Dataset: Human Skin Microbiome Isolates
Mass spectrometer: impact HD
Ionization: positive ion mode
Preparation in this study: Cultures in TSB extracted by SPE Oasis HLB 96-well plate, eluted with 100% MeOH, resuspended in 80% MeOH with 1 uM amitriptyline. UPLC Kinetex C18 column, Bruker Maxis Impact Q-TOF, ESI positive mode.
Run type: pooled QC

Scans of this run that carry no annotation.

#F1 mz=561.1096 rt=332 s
vs > 50 %: 561.1079
m 4–15 %: 559.5179
w ≤ 4 %: 225.0310; 559.1346; 559.2953

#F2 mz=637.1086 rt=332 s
vs > 50 %: 637.1118
m 4–15 %: 283.2532; 635.3016
w ≤ 4 %: 214.9476; 621.0925; 635.2425

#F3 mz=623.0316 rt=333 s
vs > 50 %: 540.0041; 623.0319
s 15–50 %: 393.9638; 415.9662; 455.9820; 475.9896; 477.9853; 558.0150
m 4–15 %: 125.9657; 269.9230; 287.9371; 289.9312; 290.9143; 291.9273; 311.9364; 331.9450; 333.9402; 349.9561; 351.9507; 353.9491; 373.9578; 395.9591; 413.9705; 457.9801; 541.0065

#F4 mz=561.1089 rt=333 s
vs > 50 %: 561.1086
s 15–50 %: 559.5124
w ≤ 4 %: 233.0506; 299.0475; 559.1316

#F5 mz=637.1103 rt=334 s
vs > 50 %: 637.1073
m 4–15 %: 283.2520
w ≤ 4 %: 132.9600; 255.2194; 519.2583; 635.3011

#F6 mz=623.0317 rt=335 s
vs > 50 %: 540.0041; 623.0319
s 15–50 %: 393.9643; 413.9710; 455.9822; 475.9905; 477.9855; 558.0149
m 4–15 %: 269.9231; 287.9346; 289.9312; 290.9152; 291.9266; 311.9366; 329.9471; 331.9436; 333.9388; 351.9517; 353.9477; 373.9587; 395.9590; 415.9672; 457.9789; 541.0067

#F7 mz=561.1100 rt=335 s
vs > 50 %: 561.1091
s 15–50 %: 559.5150
m 4–15 %: 559.1316
w ≤ 4 %: 357.0605; 411.0850; 519.2607; 543.0969

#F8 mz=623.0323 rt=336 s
vs > 50 %: 540.0038; 623.0312
s 15–50 %: 393.9641; 413.9719; 455.9837; 475.9890; 477.9856; 558.0148
m 4–15 %: 125.9657; 269.9226; 274.9183; 287.9344; 289.9300; 290.9153; 291.9260; 311.9362; 329.9494; 331.9440; 333.9392; 349.9560; 351.9519; 353.9472; 373.9562; 395.9589; 415.9676; 457.9788; 541.0059

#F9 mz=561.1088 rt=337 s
vs > 50 %: 561.1080
s 15–50 %: 559.5140
m 4–15 %: 519.2603; 559.1253

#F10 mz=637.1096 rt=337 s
vs > 50 %: 637.1082
m 4–15 %: 255.2170; 283.2532; 519.2616
w ≤ 4 %: 214.9494; 409.0964; 520.2524; 595.1772; 619.0961; 635.3153; 635.4090

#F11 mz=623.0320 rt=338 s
vs > 50 %: 540.0036; 623.0311
s 15–50 %: 393.9637; 413.9703; 455.9831; 475.9896; 477.9847; 558.0155
m 4–15 %: 125.9657; 269.9251; 287.9355; 289.9305; 290.9151; 291.9266; 311.9363; 329.9475; 331.9433; 333.9398; 351.9510; 353.9471; 373.9563; 395.9586; 415.9658; 457.9789; 541.0066

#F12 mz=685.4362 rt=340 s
vs > 50 %: 685.4376
s 15–50 %: 363.1632
m 4–15 %: 211.1261; 212.1309; 251.0338; 307.0973; 419.2273; 519.2598
w ≤ 4 %: 364.1662; 420.2341; 475.2946; 476.3022; 497.2727; 498.2756; 520.2549; 613.2583

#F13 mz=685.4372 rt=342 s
vs > 50 %: 685.4385
s 15–50 %: 211.1262
m 4–15 %: 307.0984; 363.1649; 364.1660; 419.2302; 519.2575
w ≤ 4 %: 209.9252; 212.1306; 213.1310; 251.0310; 273.1025; 308.1129; 420.2248; 475.2975; 497.2732; 498.2812; 520.2614; 613.2545

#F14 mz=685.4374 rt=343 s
vs > 50 %: 685.4363
m 4–15 %: 211.1262; 307.0966; 363.1630; 419.2264; 519.2591
w ≤ 4 %: 212.1302; 213.1313; 308.1022; 364.1678; 420.2377; 475.2905; 497.2759; 520.2533; 521.2595; 579.8044; 682.4086

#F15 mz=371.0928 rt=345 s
vs > 50 %: 266.9855; 284.9975
s 15–50 %: 73.0126; 167.0341; 268.9643; 281.0358; 285.9952; 286.9969; 299.0508
m 4–15 %: 91.0285; 132.9878; 149.0209; 151.0004; 169.0124; 225.0270; 250.9567; 265.0097; 267.9856; 269.9662; 270.9660; 283.0202; 284.0263; 300.0561; 301.0519; 303.0088; 355.0612

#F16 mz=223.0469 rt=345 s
vs > 50 %: 190.9810; 207.0138; 208.9945
m 4–15 %: 151.0016; 169.0144; 191.9823; 192.9819; 196.9570; 208.0150; 209.9940; 210.9928; 214.9680

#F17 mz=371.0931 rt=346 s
vs > 50 %: 266.9850; 284.9972
s 15–50 %: 73.0144; 268.9653; 281.0380; 285.9986; 299.0497
m 4–15 %: 91.0265; 149.0216; 151.0027; 167.0327; 169.0130; 250.9565; 265.0091; 267.9851; 269.9659; 270.9613; 283.0197; 286.9946; 300.0507; 301.0480; 303.0104; 355.0580

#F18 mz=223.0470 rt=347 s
vs > 50 %: 190.9814; 207.0140; 208.9936
m 4–15 %: 73.0136; 151.0011; 169.0140; 189.0040; 191.9828; 192.9789; 196.9561; 208.0148; 209.9946; 210.9911; 214.9673

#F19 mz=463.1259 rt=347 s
vs > 50 %: 223.0469; 225.0265; 299.0499
s 15–50 %: 207.0145; 226.0269; 281.0381; 300.0507
m 4–15 %: 73.0141; 149.0217; 167.0342; 208.0153; 224.0479; 227.0230; 265.0060; 266.9857; 282.0391; 283.0209; 284.9971; 297.0707; 301.0479; 355.0606

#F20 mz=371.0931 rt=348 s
vs > 50 %: 266.9854; 284.9969
s 15–50 %: 73.0143; 268.9648; 281.0383; 283.0183; 285.9973; 286.9946; 299.0497
m 4–15 %: 91.0268; 149.0210; 151.0018; 167.0333; 225.0274; 250.9525; 265.0051; 267.9833; 269.9649; 270.9582; 282.0402; 284.0178; 300.0488; 301.0473; 303.0078; 355.0603

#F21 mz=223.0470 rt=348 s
vs > 50 %: 190.9815; 207.0142; 208.9941
m 4–15 %: 73.0135; 151.0018; 169.0123; 191.9806; 192.9780; 196.9572; 208.0146; 209.9928; 210.9916

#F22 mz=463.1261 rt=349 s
vs > 50 %: 223.0467; 225.0265; 299.0499
s 15–50 %: 207.0144; 226.0271; 281.0385; 284.9975; 300.0508
m 4–15 %: 73.0141; 149.0217; 167.0340; 208.0156; 224.0478; 227.0224; 265.0063; 266.9861; 282.0388; 283.0202; 285.9974; 297.0702; 301.0479; 355.0607

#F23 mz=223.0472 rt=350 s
vs > 50 %: 190.9817; 207.0142; 208.9935
s 15–50 %: 209.9950
m 4–15 %: 132.9880; 150.9987; 169.0134; 170.9897; 180.9609; 191.9824; 192.9762; 196.9565; 208.0175; 210.9897; 216.9461

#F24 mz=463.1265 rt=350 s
vs > 50 %: 223.0473; 225.0267; 299.0500
s 15–50 %: 207.0144; 224.0491; 226.0272; 281.0379; 300.0504; 301.0481
m 4–15 %: 73.0140; 149.0216; 167.0327; 208.0152; 227.0212; 266.9859; 282.0395; 283.0190; 284.9970; 355.0591

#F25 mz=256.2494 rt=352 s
vs > 50 %: 256.2489
s 15–50 %: 88.0458; 102.0635
m 4–15 %: 116.0786
w ≤ 4 %: 95.0572; 97.0330; 97.0725; 130.0966; 158.1324

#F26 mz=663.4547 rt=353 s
vs > 50 %: 495.2617; 551.3237
s 15–50 %: 439.1983; 496.2655; 552.3328; 607.3903
m 4–15 %: 383.1358; 440.2011; 497.2613; 608.3896; 663.4563

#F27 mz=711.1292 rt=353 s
vs > 50 %: 711.1271
w ≤ 4 %: 128.9272; 495.2612; 663.4532; 693.1182; 709.1523

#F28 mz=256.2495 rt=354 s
vs > 50 %: 256.2493
s 15–50 %: 102.0627
m 4–15 %: 74.0283; 88.0447; 116.0807
w ≤ 4 %: 83.0545; 97.0362; 172.1439; 186.1636

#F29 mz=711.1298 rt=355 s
vs > 50 %: 711.1274
w ≤ 4 %: 121.0030; 311.2803; 551.3328; 607.3937; 694.1218; 696.1124; 709.2894

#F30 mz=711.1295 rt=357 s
vs > 50 %: 711.1296
m 4–15 %: 495.2595
w ≤ 4 %: 353.2608; 551.3278; 552.3276; 607.3973; 663.4661; 709.1473

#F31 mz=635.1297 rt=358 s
vs > 50 %: 635.1296
m 4–15 %: 353.2551; 633.4556
w ≤ 4 %: 223.0478; 299.0490; 304.2498; 305.2537; 311.2877; 354.2619; 355.0595; 355.2639; 357.0610; 633.1573

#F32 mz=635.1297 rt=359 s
vs > 50 %: 635.1290
m 4–15 %: 633.4566
w ≤ 4 %: 283.2495; 299.0472; 304.2469; 353.2611; 356.0595; 617.1198; 618.1270; 633.1619

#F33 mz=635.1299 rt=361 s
vs > 50 %: 635.1292
m 4–15 %: 633.4570
w ≤ 4 %: 214.9495; 227.0242; 283.2525; 301.0471; 355.0583; 617.1271; 618.1263; 633.1514

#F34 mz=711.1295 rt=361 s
vs > 50 %: 711.1286
m 4–15 %: 495.2631
w ≤ 4 %: 214.9527; 551.3268; 552.3322; 607.3862; 608.3982; 707.4561; 709.2118

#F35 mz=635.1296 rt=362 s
vs > 50 %: 635.1287
m 4–15 %: 633.4501
w ≤ 4 %: 214.9527; 283.2508; 311.2811; 485.1092; 519.2599; 633.1491

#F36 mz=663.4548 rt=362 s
vs > 50 %: 495.2630; 551.3247
s 15–50 %: 439.1992; 496.2666; 552.3311; 607.3892
m 4–15 %: 283.2522; 311.2836; 383.1330; 440.2010; 497.2732; 608.3953; 663.4532

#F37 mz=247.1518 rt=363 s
vs > 50 %: 124.0605
s 15–50 %: 148.0633
m 4–15 %: 98.0321; 107.0349; 120.0537; 154.0527; 165.0914; 189.0940

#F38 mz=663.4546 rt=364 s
vs > 50 %: 495.2625
s 15–50 %: 439.1981; 496.2654; 551.3260; 552.3302; 607.3910
m 4–15 %: 311.2815; 383.1328; 440.2039; 497.2678; 608.3930; 663.4497

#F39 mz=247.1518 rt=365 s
vs > 50 %: 124.0613
s 15–50 %: 120.0544; 148.0628
m 4–15 %: 149.0633; 154.0519; 165.0929

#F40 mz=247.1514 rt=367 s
vs > 50 %: 124.0613
s 15–50 %: 125.0633; 148.0637
m 4–15 %: 83.0286; 107.0332; 120.0548; 154.0506; 165.0919; 189.0941
